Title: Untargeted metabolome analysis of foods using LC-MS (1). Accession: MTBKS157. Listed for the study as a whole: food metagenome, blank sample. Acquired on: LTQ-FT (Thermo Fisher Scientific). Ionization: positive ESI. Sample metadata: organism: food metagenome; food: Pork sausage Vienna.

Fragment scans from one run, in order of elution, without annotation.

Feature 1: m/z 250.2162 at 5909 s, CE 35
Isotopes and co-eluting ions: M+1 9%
81.0147: 57
93.0363: 97
94.9754: 210
98.0298: 359
107.0454: 83
108.9784: 79
114.8932: 108
133.0461: 131
135.1429: 49
138.0058: 48
149.1925: 63
161.0554: 271
168.0321: 69
173.0799: 41
173.9881: 64
179.0593: 999
181.0017: 91
196.2377: 192
197.0495: 45

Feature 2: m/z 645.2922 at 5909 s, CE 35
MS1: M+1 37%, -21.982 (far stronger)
334.2595: 999
335.2534: 416
398.6607: 57
560.6363: 50
628.3004: 739
629.4230: 82

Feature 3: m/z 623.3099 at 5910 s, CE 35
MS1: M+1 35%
251.2209: 108
312.2067: 91
390.2794: 144
425.3354: 42
453.2070: 112
475.3259: 150
510.3366: 67
538.2669: 999

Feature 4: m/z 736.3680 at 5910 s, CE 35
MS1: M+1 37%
538.2346: 245
623.0811: 999
623.7665: 56
716.3717: 61

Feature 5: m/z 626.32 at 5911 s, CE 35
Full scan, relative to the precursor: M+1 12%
251.1779: 50
390.1506: 40
391.2160: 63
392.2004: 110
427.2604: 62
454.1821: 60
455.1822: 106
476.2992: 44
477.2518: 167
512.2213: 124
539.3148: 207
540.3057: 999
541.2654: 358

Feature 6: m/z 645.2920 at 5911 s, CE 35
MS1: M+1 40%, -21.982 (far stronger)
298.3561: 45
334.2512: 999
335.3259: 252
342.3583: 54
362.2821: 41
399.3752: 50
442.1749: 82
524.1652: 92
530.3057: 80
584.5031: 67
628.2596: 748
629.2516: 94

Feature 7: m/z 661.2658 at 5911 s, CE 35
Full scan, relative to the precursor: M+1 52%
253.1917: 56
270.0692: 74
271.2115: 226
350.1472: 999
351.3304: 46
361.3680: 257
373.3316: 83
377.4482: 87
409.7569: 95
447.5443: 89
462.5496: 76
479.4822: 115
487.5394: 183
509.2805: 73
522.4450: 64
531.4599: 211
537.1750: 103
551.6116: 119
571.3570: 147
575.2008: 141
576.5630: 195
588.7921: 119
593.3989: 55
600.4550: 82
610.9348: 210
623.0960: 40
633.4755: 87
643.1957: 859
644.8113: 71

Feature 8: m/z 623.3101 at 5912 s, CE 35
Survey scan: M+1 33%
251.1878: 105
312.2266: 94
390.2092: 155
453.2437: 148
475.3553: 180
510.3324: 72
538.2527: 999

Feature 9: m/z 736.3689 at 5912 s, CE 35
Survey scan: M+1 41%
538.2648: 246
623.2850: 999

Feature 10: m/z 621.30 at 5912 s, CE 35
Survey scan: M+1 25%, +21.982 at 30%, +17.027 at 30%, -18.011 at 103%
288.2083: 44
309.0787: 77
413.0357: 46
415.1432: 48
423.1423: 84
429.3933: 42
451.4158: 60
459.2156: 74
471.2572: 67
478.7419: 50
494.2610: 73
508.6154: 201
533.1083: 47
536.3464: 999
539.4108: 57
562.5820: 90
571.4428: 51
577.3281: 106
585.4022: 84
590.6382: 53
592.6706: 43
602.6084: 187
603.4949: 534

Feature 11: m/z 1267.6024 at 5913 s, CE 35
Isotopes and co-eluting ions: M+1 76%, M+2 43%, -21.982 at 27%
453.4235: 999
495.1155: 718
775.8846: 666
833.3866: 393
926.2917: 763

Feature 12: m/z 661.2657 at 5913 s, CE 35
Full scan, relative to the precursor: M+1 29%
213.8828: 70
245.0497: 101
253.0227: 87
272.1599: 229
309.0521: 97
331.1666: 222
332.3909: 201
342.9930: 74
350.2852: 825
355.6561: 86
377.2422: 140
395.2152: 68
439.1643: 135
443.1642: 104
449.2070: 90
474.4255: 96
480.8978: 120
485.4750: 108
486.2662: 105
518.6309: 123
530.3303: 92
537.2872: 185
540.1371: 118
548.6223: 426
575.4183: 223
576.4370: 193
580.6337: 91
591.2724: 429
601.5430: 95
616.7619: 143
623.2515: 268
625.2409: 172
633.4017: 343
642.0950: 284
643.2560: 999
644.5011: 84
